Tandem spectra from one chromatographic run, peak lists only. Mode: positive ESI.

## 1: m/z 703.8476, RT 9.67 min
653.4686	6
622.0289	9
579.9895	9
367.2691	5
365.1384	10
311.2943	5
309.2200	6
292.2251	5
291.2135	9
273.2047	4
241.9420	4
233.1760	10
215.1768	4
213.1587	6
208.9247	5
195.1522	8
175.1346	35
168.1256	4
166.1264	4
161.1352	5
159.1398	4
157.1252	12
149.0448	4
147.0136	4
146.1144	4
137.1054	7
117.0914	100
115.0748	25
108.0863	39
105.0750	5
102.0986	6
101.0995	5
100.0837	7
99.0797	18
97.0649	7
87.0442	18

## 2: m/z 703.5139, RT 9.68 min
700.3843	6
579.9737	9
461.3144	6
435.3146	4
399.2012	4
381.2337	4
373.0913	4
315.9200	3
309.2666	4
291.2227	6
269.0931	4
267.0017	5
233.1730	16
209.0132	4
204.1574	5
195.1458	4
184.0734	5
175.1321	50
166.1257	12
159.1430	4
157.1200	6
146.1092	4
137.1061	13
123.0821	4
117.0908	100
115.0746	27
109.1017	4
108.0848	26
102.0995	8
101.0947	15
99.0809	15
94.1259	4
87.0783	5
87.0447	12
81.0680	5
77.0614	4

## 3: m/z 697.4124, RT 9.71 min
697.4166	100
695.4858	4
695.4013	4
695.3483	5
651.4196	4
623.4483	3
534.5128	4
488.3138	3
463.7251	4
447.2075	4
425.2997	5
405.3229	4
404.3562	4
398.2560	4
339.3363	5
315.1378	4
311.2953	4
295.0727	4
282.2729	4
248.9182	4
237.1149	4
234.1984	4
228.0972	5
202.0213	6
185.0538	5
184.0769	4
161.1357	5
157.1223	5
137.0531	4
133.1002	4
123.1153	4
123.0405	5
116.0786	6
112.0488	5
109.1015	4
96.9392	4

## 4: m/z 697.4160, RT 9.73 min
697.4144	100
695.5861	5
692.7154	4
682.6488	5
612.3018	4
610.8472	4
551.8226	4
475.4163	4
449.2070	4
438.2846	4
398.2804	3
383.2111	3
379.2483	3
367.1685	4
339.0980	4
330.1745	3
295.8430	4
291.2230	6
264.2684	3
261.1544	4
245.0049	5
236.9785	4
235.1637	3
216.9978	4
195.0501	3
189.8639	4
175.1342	5
172.0988	4
170.0586	3
169.0804	5
160.9578	3
149.9956	4
139.0769	4
129.0561	3
121.1047	7
81.0704	5

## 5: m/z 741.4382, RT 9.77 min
741.4402	100
739.5974	8
738.5056	14
704.5664	15
622.4144	13
583.3826	9
525.8552	11
458.4848	11
448.3039	12
447.2297	8
439.3078	10
434.3056	9
428.3062	9
415.0167	8
388.2173	8
354.2361	9
347.1391	8
320.9700	8
309.2618	11
299.0370	8
282.0400	10
264.2734	9
257.1345	11
254.9993	8
239.0958	9
235.1208	8
234.9847	8
226.0481	8
202.0285	8
176.1568	12
163.1459	13
161.0095	8
155.0677	9
136.0508	8
95.0854	8
81.0706	11

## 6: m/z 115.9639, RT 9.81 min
115.9639	100
92.9480	28
88.0529	10

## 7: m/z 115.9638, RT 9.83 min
115.9638	100
112.9523	9
102.9158	12
99.8667	12
98.9595	6
92.9487	5
91.9640	8
76.9331	8
75.9462	8
74.9794	6

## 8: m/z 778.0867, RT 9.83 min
737.0367	5
736.0411	30
726.1568	11
725.5005	14
699.4601	5
695.0000	26
693.9947	100
579.9844	6
562.9727	6
561.9620	8
449.9664	10
447.9625	6
429.9522	6
418.7857	5
409.9266	8
337.9418	6
317.9323	5
293.1912	5
265.2755	5
248.9156	6
246.9285	5
245.0081	6
244.9230	5
243.9398	24
235.9706	9
231.1694	7
228.9043	10
223.9296	6
215.9621	7
210.9168	7
206.1404	6
175.1343	6
167.9377	5
164.0797	5
162.9635	8
123.0375	5

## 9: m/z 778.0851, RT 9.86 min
736.0395	20
726.5166	5
726.1624	9
725.8752	4
725.4941	4
695.9800	4
694.9934	10
693.9932	100
561.9722	13
467.3040	4
449.9612	4
429.9517	6
409.9344	6
337.9426	4
319.9461	5
317.9411	9
297.9343	5
285.0268	4
266.2635	4
263.9571	4
246.9214	4
245.9375	9
243.9414	9
235.9753	4
228.9090	5
226.9135	4
225.9273	8
216.9511	7
215.9682	5
202.0390	3
155.9820	7
151.0059	6
117.0900	4
99.0776	5
97.0655	4
87.0423	5

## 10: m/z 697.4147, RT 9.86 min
697.4161	100
695.6165	6
695.4057	4
693.6105	4
693.4456	3
640.0255	3
462.3166	3
434.2076	3
421.1906	3
416.3726	3
382.1885	3
335.1481	3
323.2483	3
297.2573	4
295.8966	5
282.2956	4
280.7882	3
271.1566	5
263.0331	4
245.0708	4
243.0854	4
239.9700	3
216.1026	3
199.0972	3
194.1058	3
192.1907	3
190.9090	5
184.0667	4
162.1403	3
151.1173	4
149.0457	4
137.0563	4
132.1044	6
123.0384	5
122.9783	3
115.0444	4

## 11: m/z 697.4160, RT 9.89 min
697.4119	100
695.5705	4
695.4749	4
695.3475	3
693.4860	3
529.4880	3
491.2477	3
427.3609	5
396.1007	3
375.2569	4
339.1498	4
329.1707	3
307.0227	3
289.2537	5
271.1145	6
269.0192	4
258.1440	4
258.1041	3
248.9529	3
244.7559	3
235.1266	6
233.1910	3
225.0392	3
211.0894	3
193.1212	3
193.0871	3
184.0681	3
183.0629	3
177.1124	3
161.0983	3
149.9709	3
132.1105	3
99.1162	3
97.0648	3
89.0607	5
78.0291	4

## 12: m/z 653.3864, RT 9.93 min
653.3909	100
651.6654	3
651.4263	6
651.2705	3
650.6144	3
635.6479	4
632.6245	4
630.2039	3
607.3755	3
421.1833	4
403.1833	2
394.1895	2
359.0273	3
339.1413	3
339.1165	4
338.1106	13
337.1064	56
297.2846	3
296.1065	4
293.2819	3
287.7807	3
283.2626	3
283.1252	3
282.2821	5
267.8890	3
267.1204	3
265.2760	4
264.2718	13
263.0120	2
193.8080	3
173.0750	4
171.0594	3
167.0583	3
163.0775	2
137.1330	3
109.0960	3

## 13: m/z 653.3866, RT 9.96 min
653.3863	100
651.4286	4
651.3988	5
634.6323	3
631.6074	4
595.6723	4
475.2477	4
403.2023	7
385.2218	5
351.1187	4
338.1103	22
337.8582	6
337.1068	28
337.0508	3
323.2053	3
289.1142	3
282.2814	4
281.1352	5
266.2784	4
265.2702	7
264.2710	12
253.1199	3
247.2298	3
226.0453	3
223.1013	3
215.9808	3
213.0516	4
212.8594	3
191.0134	3
179.1779	6
170.0576	4
156.9947	5
155.0237	3
151.0202	4
148.0855	4
112.0499	3

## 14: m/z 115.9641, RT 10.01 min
115.9632	100
102.9439	6
94.9444	7
92.9472	28
83.0851	7
75.9257	9

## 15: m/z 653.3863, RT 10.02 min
653.3887	100
651.6874	10
651.4319	10
651.3282	5
651.1414	4
633.6369	6
632.6765	4
582.2905	4
573.2764	4
522.6749	4
488.3083	7
456.0114	4
453.2782	5
405.0296	3
385.2093	5
385.1775	3
366.1245	4
343.1826	5
338.1124	9
337.1054	56
331.1353	4
284.8083	3
271.1264	5
264.2695	11
256.0827	4
227.0884	8
225.0474	6
222.9188	4
222.8679	3
201.9023	3
189.0309	3
166.1218	5
140.9043	4
139.0418	4
87.0501	4
80.9472	9

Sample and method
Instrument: maXis
Run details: run type: blank
Project: CMI - UVA Fecal Metabolomics 10.11.2018
Accession: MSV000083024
